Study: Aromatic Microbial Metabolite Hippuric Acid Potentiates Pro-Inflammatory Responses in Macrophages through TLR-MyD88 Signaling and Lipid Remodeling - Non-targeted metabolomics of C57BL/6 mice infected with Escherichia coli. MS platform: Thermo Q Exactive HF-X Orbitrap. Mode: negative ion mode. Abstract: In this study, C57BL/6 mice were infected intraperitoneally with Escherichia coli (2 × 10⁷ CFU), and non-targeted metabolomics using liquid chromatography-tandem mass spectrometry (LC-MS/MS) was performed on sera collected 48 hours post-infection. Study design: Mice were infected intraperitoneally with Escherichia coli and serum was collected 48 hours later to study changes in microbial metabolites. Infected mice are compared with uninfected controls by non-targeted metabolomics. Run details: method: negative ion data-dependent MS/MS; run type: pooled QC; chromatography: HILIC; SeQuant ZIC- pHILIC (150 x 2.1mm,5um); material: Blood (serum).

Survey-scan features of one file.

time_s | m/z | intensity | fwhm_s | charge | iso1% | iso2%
8 | 112.986 | 2.4e6 | 6 | - | - | -
10 | 163.113 | 8.0e5 | 5 | - | - | -
12 | 213.015 | 3.2e5 | 5 | - | - | -
13 | 73.029 | 8.1e5 | 7 | - | - | -
14 | 91.022 | 1.9e6 | 15 | - | - | -
16 | 75.009 | 1.8e6 | 5 | - | - | -
16 | 84.009 | 1.5e6 | 13 | - | - | -
17 | 112.986 | 2.3e6 | 5 | - | - | -
19 | 116.929 | 1.6e6 | 5 | - | - | -
20 | 93.035 | 4.7e6 | 5 | - | - | -
20 | 91.022 | 1.9e6 | 5 | - | - | -
21 | 75.009 | 1.8e6 | 6 | - | - | -
21 | 115.076 | 1.7e6 | 16 | - | - | -
22 | 116.929 | 4.0e6 | 4 | - | - | -
22 | 138.020 | 2.5e6 | 10 | - | - | -
22 | 112.986 | 2.5e6 | 12 | - | - | -
22 | 76.970 | 5.9e5 | 16 | - | - | -
23 | 89.024 | 8.7e5 | 5 | - | - | -
23 | 163.113 | 8.3e5 | 19 | - | - | -
23 | 117.929 | 5.3e5 | 5 | - | - | -
24 | 93.035 | 4.9e6 | 4 | - | - | -
24 | 86.000 | 9.2e5 | 12 | - | - | -
24 | 85.030 | 7.0e5 | 14 | - | - | -
28 | 93.035 | 5.1e6 | 13 | - | - | -
29 | 121.029 | 1.7e6 | 49 | - | - | -
31 | 75.009 | 1.9e6 | 8 | - | - | -
31 | 86.000 | 9.8e5 | 4 | - | - | -
31 | 118.918 | 7.6e5 | 9 | - | - | -
35 | 86.000 | 9.5e5 | 7 | - | - | -
35 | 163.113 | 8.4e5 | 11 | - | - | -
35 | 134.895 | 4.0e5 | 10 | - | - | -
35 | 143.916 | 3.3e5 | 50 | - | - | -
36 | 93.035 | 5.2e6 | 11 | - | - | -
36 | 194.906 | 4.0e6 | 49 | - | - | -
36 | 91.022 | 2.0e6 | 8 | - | - | -
36 | 115.076 | 1.8e6 | 29 | - | - | -
37 | 73.029 | 8.3e5 | 26 | - | - | -
37 | 85.030 | 6.6e5 | 4 | - | - | -
38 | 101.061 | 1.5e6 | 4 | - | - | -
39 | 195.906 | 5.8e5 | 47 | - | - | -
40 | 76.970 | 6.0e5 | 21 | - | - | -
40 | 138.020 | 2.7e6 | 29 | - | - | -
41 | 93.035 | 5.3e6 | 4 | - | - | -
41 | 86.000 | 9.5e5 | 5 | - | - | -
41 | 118.927 | 4.8e5 | 14 | - | - | -
42 | 272.883 | 1.0e6 | 47 | - | - | -
43 | 112.986 | 2.6e6 | 4 | - | - | -
43 | 117.929 | 2.3e6 | 14 | - | - | -
44 | 93.035 | 5.2e6 | 4 | - | - | -
44 | 163.113 | 8.5e5 | 17 | - | - | -
44 | 213.015 | 3.5e5 | 29 | - | - | -
46 | 112.986 | 2.5e6 | 4 | - | - | -
46 | 89.024 | 8.9e5 | 12 | - | - | -
48 | 84.009 | 1.6e6 | 33 | - | - | -
48 | 73.029 | 8.4e5 | 7 | - | - | -
48 | 85.030 | 6.8e5 | 14 | - | - | -
48 | 118.918 | 6.6e5 | 30 | - | - | -
50 | 118.927 | 6.6e5 | 11 | - | - | -
51 | 117.929 | 2.7e6 | 8 | - | - | -
51 | 76.970 | 6.5e5 | 14 | - | - | -
51 | 102.056 | 3.9e5 | 45 | - | - | -
52 | 93.035 | 5.4e6 | 11 | - | - | -
52 | 101.061 | 1.6e6 | 15 | - | - | -
56 | 112.986 | 2.7e6 | 9 | - | - | -
56 | 134.895 | 8.5e5 | 14 | - | - | -
56 | 105.989 | 5.4e5 | 16 | - | - | -
58 | 75.009 | 2.0e6 | 13 | - | - | -
58 | 213.015 | 3.6e5 | 14 | - | - | -
59 | 118.927 | 7.4e5 | 12 | - | - | -
59 | 76.970 | 6.1e5 | 4 | - | - | -
59 | 95.980 | 5.2e5 | 68 | - | - | -
60 | 216.854 | 3.7e6 | 23 | - | - | -
60 | 143.108 | 2.2e6 | 54 | - | - | -
60 | 91.022 | 2.1e6 | 4 | - | - | -
60 | 101.061 | 1.6e6 | 11 | - | - | -
63 | 75.009 | 1.9e6 | 6 | - | - | -
64 | 93.035 | 5.5e6 | 5 | - | - | -
64 | 86.000 | 9.5e5 | 29 | - | - | -
64 | 316.890 | 3.4e5 | 37 | - | - | -
65 | 73.029 | 8.6e5 | 14 | - | - | -
66 | 93.035 | 5.3e6 | 40 | - | - | -
67 | 216.854 | 4.1e6 | 11 | - | - | -
67 | 117.929 | 3.2e6 | 5 | 1 | 6 | -
67 | 114.934 | 1.4e6 | 15 | - | - | -
67 | 316.779 | 6.2e5 | 18 | - | - | -
67 | 178.903 | 5.1e5 | 40 | - | - | -
68 | 294.831 | 2.0e6 | 25 | 1 | 26 | 7
68 | 217.854 | 9.5e5 | 30 | - | - | -
68 | 105.989 | 6.7e5 | 18 | - | - | -
68 | 161.914 | 6.1e5 | 31 | - | - | -
68 | 205.895 | 4.4e5 | 35 | - | - | -
68 | 214.860 | 3.8e5 | 31 | - | - | -
68 | 118.927 | 7.6e5 | 19 | - | - | -
69 | 135.945 | 9.4e5 | 53 | - | - | -
69 | 309.016 | 8.2e5 | 7 | 2 | 22 | -
69 | 308.017 | 5.4e5 | 6 | 2 | 25 | -
70 | 310.015 | 3.7e5 | 7 | - | - | -
72 | 280.236 | 2.4e6 | 4 | - | - | -
72 | 280.241 | 2.0e6 | 4 | - | - | -
72 | 559.474 | 1.0e6 | 13 | - | - | -
